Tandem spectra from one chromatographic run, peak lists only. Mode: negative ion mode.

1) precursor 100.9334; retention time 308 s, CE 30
[
99.9257 | 1
100.9334 | 100
101.0239 | 1
]

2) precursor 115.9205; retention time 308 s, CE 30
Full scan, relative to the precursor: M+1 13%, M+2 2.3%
[
99.9256 | 7
115.9205 | 100
]

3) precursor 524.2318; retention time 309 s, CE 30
[
78.9589 | 12
79.9573 | 3
152.9955 | 100
171.0061 | 4
179.0254 | 4
275.1191 | 5
437.2663 | 49
494.1835 | 3
509.2081 | 4
524.2305 | 74
]

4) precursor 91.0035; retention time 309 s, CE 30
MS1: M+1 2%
[
44.9981 | 100
]

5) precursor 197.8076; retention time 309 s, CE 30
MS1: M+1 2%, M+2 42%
[
160.8418 | 24
162.8388 | 67
197.8076 | 100
]

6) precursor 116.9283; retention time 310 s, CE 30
[
99.9257 | 1
116.9283 | 100
]

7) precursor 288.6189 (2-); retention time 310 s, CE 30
[
96.9599 | 3
288.6186 | 100
480.2777 | 3
481.2855 | 1
]

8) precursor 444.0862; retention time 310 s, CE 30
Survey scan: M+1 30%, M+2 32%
[
160.8417 | 3
162.8387 | 75
407.2793 | 5
408.2831 | 2
409.1171 | 3
444.0862 | 100
]

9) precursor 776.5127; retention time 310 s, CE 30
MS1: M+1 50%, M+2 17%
[
496.2734 | 1
776.5101 | 100
]

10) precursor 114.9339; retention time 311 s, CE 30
[
97.9312 | 2
99.9259 | 2
114.9338 | 100
]

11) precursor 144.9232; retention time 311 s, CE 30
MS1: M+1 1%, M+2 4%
[
100.9334 | 100
]

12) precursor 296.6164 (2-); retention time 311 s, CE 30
[
96.9599 | 3
296.6160 | 100
496.2726 | 2
497.2763 | 1
]

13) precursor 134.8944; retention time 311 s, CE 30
[
134.8663 | 2
134.8943 | 100
134.9217 | 1
]

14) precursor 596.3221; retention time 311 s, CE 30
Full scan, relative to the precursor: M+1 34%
[
188.0349 | 1
206.0455 | 1
514.2844 | 1
516.2874 | 2
578.3113 | 3
596.3207 | 100
]

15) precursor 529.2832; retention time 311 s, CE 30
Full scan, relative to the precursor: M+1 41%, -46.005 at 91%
[
96.9595 | 1
100.9335 | 1
116.9282 | 2
297.1181 | 1
453.3023 | 1
461.3098 | 1
483.1748 | 1
483.3107 | 9
529.2819 | 100
]

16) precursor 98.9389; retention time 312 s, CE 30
[
55.0188 | 1
98.9390 | 100
]

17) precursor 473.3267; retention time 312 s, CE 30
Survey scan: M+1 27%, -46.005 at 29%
[
162.8396 | 1
323.7774 | 1
346.1173 | 1
405.2644 | 3
438.0869 | 2
473.3303 | 100
]

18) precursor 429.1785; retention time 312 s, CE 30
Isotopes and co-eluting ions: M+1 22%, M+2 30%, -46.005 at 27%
[
67.0903 | 4
102.9334 | 72
130.9394 | 27
201.9442 | 4
276.3243 | 4
289.1462 | 10
291.1626 | 45
293.1779 | 76
295.1937 | 5
337.1668 | 22
339.1828 | 100
]

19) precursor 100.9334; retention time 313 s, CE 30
[
99.9256 | 1
100.9334 | 100
101.0244 | 1
]

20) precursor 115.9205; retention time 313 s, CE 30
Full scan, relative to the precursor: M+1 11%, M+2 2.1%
[
99.9257 | 7
115.9205 | 100
]

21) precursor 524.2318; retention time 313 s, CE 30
[
78.9589 | 11
79.9573 | 4
152.9955 | 100
171.0063 | 4
179.0254 | 4
275.1190 | 5
437.2664 | 49
494.1830 | 3
509.2096 | 4
524.2305 | 73
]

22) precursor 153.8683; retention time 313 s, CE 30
[
153.8684 | 100
]

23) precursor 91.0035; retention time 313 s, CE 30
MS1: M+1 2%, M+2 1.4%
[
44.9981 | 100
]

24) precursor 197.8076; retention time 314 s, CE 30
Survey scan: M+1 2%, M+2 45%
[
160.8418 | 25
162.8388 | 62
197.8076 | 100
]

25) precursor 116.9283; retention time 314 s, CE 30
[
99.9256 | 1
116.9282 | 100
]

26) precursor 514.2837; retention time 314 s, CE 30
[
99.9110 | 21
103.9052 | 23
116.9284 | 39
469.2956 | 58
471.3185 | 30
514.2873 | 100
]

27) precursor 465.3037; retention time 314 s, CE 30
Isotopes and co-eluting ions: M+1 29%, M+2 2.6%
[
96.9599 | 7
465.3026 | 100
]

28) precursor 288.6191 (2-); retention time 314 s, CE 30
[
96.9600 | 3
176.8591 | 1
288.6188 | 100
480.2773 | 3
481.2823 | 1
]

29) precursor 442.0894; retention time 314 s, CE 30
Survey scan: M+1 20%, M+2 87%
[
160.8418 | 87
407.1211 | 5
442.0892 | 100
]

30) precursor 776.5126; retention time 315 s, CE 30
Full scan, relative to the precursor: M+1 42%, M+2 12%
[
496.2738 | 1
776.5098 | 100
]

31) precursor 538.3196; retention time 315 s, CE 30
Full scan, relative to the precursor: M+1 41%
[
78.9589 | 1
80.9651 | 1
96.9601 | 1
152.9957 | 12
171.0066 | 1
200.8586 | 1
253.2169 | 2
309.2792 | 2
310.2830 | 2
409.3423 | 2
437.2629 | 1
451.2808 | 3
520.3742 | 1
538.3182 | 100
]

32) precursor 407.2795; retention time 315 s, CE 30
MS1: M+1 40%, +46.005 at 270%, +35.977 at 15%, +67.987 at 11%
[
78.9588 | 1
79.9572 | 6
80.9651 | 1
145.0980 | 1
407.2758 | 100
]

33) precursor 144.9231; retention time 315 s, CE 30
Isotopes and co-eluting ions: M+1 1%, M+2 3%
[
100.9334 | 100
]

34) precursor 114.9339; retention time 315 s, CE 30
[
97.9311 | 1
99.9259 | 2
114.9338 | 100
]

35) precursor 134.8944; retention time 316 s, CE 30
[
134.8663 | 2
134.8943 | 100
134.9216 | 1
]

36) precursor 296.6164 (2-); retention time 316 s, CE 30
[
96.9599 | 3
296.6160 | 100
496.2722 | 3
497.2749 | 1
]

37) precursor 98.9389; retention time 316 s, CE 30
[
55.0188 | 1
57.9376 | 1
98.9390 | 100
]

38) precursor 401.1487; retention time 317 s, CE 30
[
99.9255 | 7
103.9125 | 17
104.9129 | 9
105.9096 | 6
118.8996 | 19
119.8984 | 12
119.9077 | 6
120.8969 | 4
120.9075 | 5
135.9026 | 9
321.2107 | 11
364.1708 | 15
365.1725 | 70
401.1489 | 100
]

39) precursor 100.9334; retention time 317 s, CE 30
[
99.9257 | 1
100.9333 | 100
]

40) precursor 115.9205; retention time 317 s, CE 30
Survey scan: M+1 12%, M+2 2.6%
[
99.9256 | 6
115.9204 | 100
]

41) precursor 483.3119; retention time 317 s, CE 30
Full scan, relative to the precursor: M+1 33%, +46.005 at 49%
[
100.9335 | 1
152.9956 | 1
255.2325 | 8
439.3223 | 1
483.3100 | 100
]

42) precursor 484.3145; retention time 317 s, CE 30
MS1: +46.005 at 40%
[
53.9261 | 3
100.9333 | 1
152.9952 | 1
255.2323 | 2
256.2361 | 3
423.2897 | 1
440.3252 | 1
441.3380 | 1
484.3138 | 100
]

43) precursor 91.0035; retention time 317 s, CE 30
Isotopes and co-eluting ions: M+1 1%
[
44.9981 | 100
]

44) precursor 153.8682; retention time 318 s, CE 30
[
52.0055 | 1
126.8901 | 1
153.8684 | 100
]

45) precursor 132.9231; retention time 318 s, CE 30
[
100.9335 | 19
115.9205 | 100
132.9231 | 41
]

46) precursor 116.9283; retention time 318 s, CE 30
[
99.9256 | 1
116.9282 | 100
]

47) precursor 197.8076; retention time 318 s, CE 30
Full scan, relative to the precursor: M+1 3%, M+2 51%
[
160.8418 | 24
162.8388 | 64
197.8076 | 100
]

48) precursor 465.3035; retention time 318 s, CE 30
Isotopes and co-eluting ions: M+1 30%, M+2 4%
[
96.9599 | 8
465.3027 | 100
]

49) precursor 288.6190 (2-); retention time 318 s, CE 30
[
79.9573 | 1
96.9599 | 3
176.8594 | 1
288.6187 | 100
480.2758 | 3
481.2809 | 1
]

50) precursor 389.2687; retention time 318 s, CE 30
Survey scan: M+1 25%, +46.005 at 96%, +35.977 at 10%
[
343.2645 | 1
389.2682 | 100
]

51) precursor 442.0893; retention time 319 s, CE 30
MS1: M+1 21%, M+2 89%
[
160.8418 | 87
407.1219 | 4
442.0893 | 100
]

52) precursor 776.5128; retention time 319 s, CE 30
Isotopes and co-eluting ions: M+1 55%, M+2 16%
[
496.2729 | 1
776.5096 | 100
]

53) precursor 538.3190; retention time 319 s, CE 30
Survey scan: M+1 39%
[
78.9590 | 3
80.9651 | 1
96.9601 | 1
113.0246 | 1
140.0115 | 2
152.9956 | 16
253.2173 | 5
309.2797 | 2
310.2835 | 3
446.1927 | 2
447.1864 | 1
451.2804 | 5
478.2909 | 1
538.3180 | 100
]

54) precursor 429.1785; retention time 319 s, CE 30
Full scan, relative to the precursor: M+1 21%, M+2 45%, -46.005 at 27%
[
79.0067 | 4
100.9332 | 5
102.9333 | 67
116.9285 | 10
118.8995 | 5
130.9399 | 21
139.0746 | 4
289.1455 | 6
291.1621 | 43
293.1775 | 69
295.1919 | 7
337.1674 | 16
339.1828 | 100
]

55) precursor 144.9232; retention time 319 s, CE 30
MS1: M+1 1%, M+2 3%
[
100.9334 | 100
]

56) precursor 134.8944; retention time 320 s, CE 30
[
134.8679 | 2
134.8943 | 100
134.9154 | 1
134.9212 | 1
]

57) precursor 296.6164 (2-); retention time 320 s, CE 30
[
96.9600 | 3
134.8945 | 1
296.6160 | 100
496.2725 | 3
497.2744 | 1
]

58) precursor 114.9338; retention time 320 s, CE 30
[
41.9985 | 1
97.9312 | 1
99.9259 | 2
114.9338 | 100
]

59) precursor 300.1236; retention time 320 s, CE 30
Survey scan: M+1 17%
[
57.9480 | 1
134.8944 | 3
136.8918 | 4
138.0192 | 6
146.0662 | 1
149.0972 | 1
187.9399 | 1
199.8508 | 9
200.8501 | 1
300.1234 | 100
]

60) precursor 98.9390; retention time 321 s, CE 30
[
55.0188 | 2
98.9389 | 100
]

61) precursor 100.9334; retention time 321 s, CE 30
[
99.9255 | 1
100.9334 | 100
101.0243 | 1
]

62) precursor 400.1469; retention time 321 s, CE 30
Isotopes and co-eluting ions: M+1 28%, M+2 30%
[
99.9257 | 7
103.9124 | 23
118.8996 | 24
119.9074 | 10
124.0071 | 24
135.9022 | 12
199.8514 | 2
320.1801 | 3
346.1598 | 2
364.1700 | 59
400.1467 | 100
]

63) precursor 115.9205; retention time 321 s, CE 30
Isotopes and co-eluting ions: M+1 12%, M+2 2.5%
[
99.9256 | 6
115.9205 | 100
]

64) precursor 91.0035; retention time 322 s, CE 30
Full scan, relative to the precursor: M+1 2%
[
44.9981 | 100
]

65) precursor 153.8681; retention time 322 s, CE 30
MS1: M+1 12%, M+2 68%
[
48.9733 | 1
153.8683 | 100
]

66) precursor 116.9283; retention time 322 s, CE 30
[
99.9256 | 2
116.9282 | 100
]

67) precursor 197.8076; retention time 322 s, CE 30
[
160.8418 | 25
162.8388 | 65
197.8076 | 100
]

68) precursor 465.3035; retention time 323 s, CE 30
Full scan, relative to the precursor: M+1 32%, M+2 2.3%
[
96.9599 | 7
465.3026 | 100
]

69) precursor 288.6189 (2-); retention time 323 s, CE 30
[
96.9600 | 3
176.8595 | 1
288.6189 | 100
480.2776 | 3
481.2833 | 1
]

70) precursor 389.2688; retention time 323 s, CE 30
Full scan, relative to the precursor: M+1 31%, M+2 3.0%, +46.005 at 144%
[
345.2790 | 1
389.2683 | 100
]

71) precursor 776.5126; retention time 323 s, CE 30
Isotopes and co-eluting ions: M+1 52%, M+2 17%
[
496.2722 | 1
776.5109 | 100
]

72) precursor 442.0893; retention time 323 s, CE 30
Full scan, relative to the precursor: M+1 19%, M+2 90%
[
160.8418 | 85
407.1210 | 5
442.0891 | 100
]

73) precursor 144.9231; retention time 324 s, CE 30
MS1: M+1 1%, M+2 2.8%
[
100.9334 | 100
]

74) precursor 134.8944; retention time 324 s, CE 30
[
134.8661 | 2
134.8943 | 100
134.9216 | 1
]

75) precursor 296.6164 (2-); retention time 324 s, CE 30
[
96.9599 | 3
134.8944 | 2
279.1951 | 1
296.6160 | 100
496.2726 | 3
497.2759 | 1
]

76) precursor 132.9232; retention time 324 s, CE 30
[
100.9334 | 23
115.9205 | 100
132.9230 | 45
]

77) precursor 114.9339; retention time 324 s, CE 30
[
41.9985 | 1
97.9314 | 2
99.9255 | 2
114.9338 | 100
]

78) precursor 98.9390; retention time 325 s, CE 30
[
55.0188 | 1
98.9390 | 100
]

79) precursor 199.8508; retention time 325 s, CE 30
[
99.9255 | 3
162.8388 | 100
164.8358 | 89
199.8504 | 69
]

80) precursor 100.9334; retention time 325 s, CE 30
[
99.9256 | 1
100.9333 | 100
100.9613 | 1
]

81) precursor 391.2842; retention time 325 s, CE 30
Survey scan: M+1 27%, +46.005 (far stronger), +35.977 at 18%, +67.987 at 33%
[
255.2319 | 1
391.2832 | 100
]

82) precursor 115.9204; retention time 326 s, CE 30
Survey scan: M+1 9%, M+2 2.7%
[
99.9257 | 5
115.9204 | 100
]

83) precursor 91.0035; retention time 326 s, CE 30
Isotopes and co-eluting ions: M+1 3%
[
44.9981 | 100
]

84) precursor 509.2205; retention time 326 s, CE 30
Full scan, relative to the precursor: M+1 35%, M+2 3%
[
80.9653 | 4
96.9600 | 9
100.9333 | 3
116.9284 | 16
140.0118 | 6
152.9951 | 13
227.0318 | 5
281.2479 | 100
474.2071 | 4
]

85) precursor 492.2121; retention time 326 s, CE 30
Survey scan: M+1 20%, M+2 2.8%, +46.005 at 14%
[
96.9595 | 1
100.9331 | 2
101.9332 | 1
116.9283 | 4
117.9290 | 1
296.1091 | 1
297.1160 | 1
430.2147 | 1
433.2607 | 3
434.2681 | 2
448.2204 | 1
456.1261 | 2
474.2010 | 4
492.2080 | 100
]

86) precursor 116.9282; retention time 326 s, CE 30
[
99.9256 | 1
116.9282 | 100
]

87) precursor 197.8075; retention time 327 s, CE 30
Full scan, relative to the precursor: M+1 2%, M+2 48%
[
160.8418 | 23
162.8388 | 62
197.8075 | 100
]

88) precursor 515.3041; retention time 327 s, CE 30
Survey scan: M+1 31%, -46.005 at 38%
[
162.8384 | 1
469.2951 | 1
515.3024 | 100
]

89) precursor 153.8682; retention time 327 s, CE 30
[
153.8683 | 100
]

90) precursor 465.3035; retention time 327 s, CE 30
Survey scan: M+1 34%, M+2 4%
[
96.9599 | 7
465.3026 | 100
]

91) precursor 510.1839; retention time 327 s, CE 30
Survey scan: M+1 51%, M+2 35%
[
80.9650 | 1
96.9600 | 3
100.9334 | 1
103.9124 | 1
116.9286 | 2
119.9070 | 1
127.8701 | 2
152.9956 | 5
227.0322 | 2
281.2479 | 26
282.2512 | 10
474.2052 | 6
492.1714 | 2
510.1841 | 100
]

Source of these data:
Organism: Mus musculus
Instrument: Thermo Orbitrap Exploris 120
Dose: 24 mg/kg
Material: ileal contents
Treatment: sodium fluoride (gavage)
Extract: 80% methanol-water
Time: 8 weeks
Strain: C57BL/6J
Project: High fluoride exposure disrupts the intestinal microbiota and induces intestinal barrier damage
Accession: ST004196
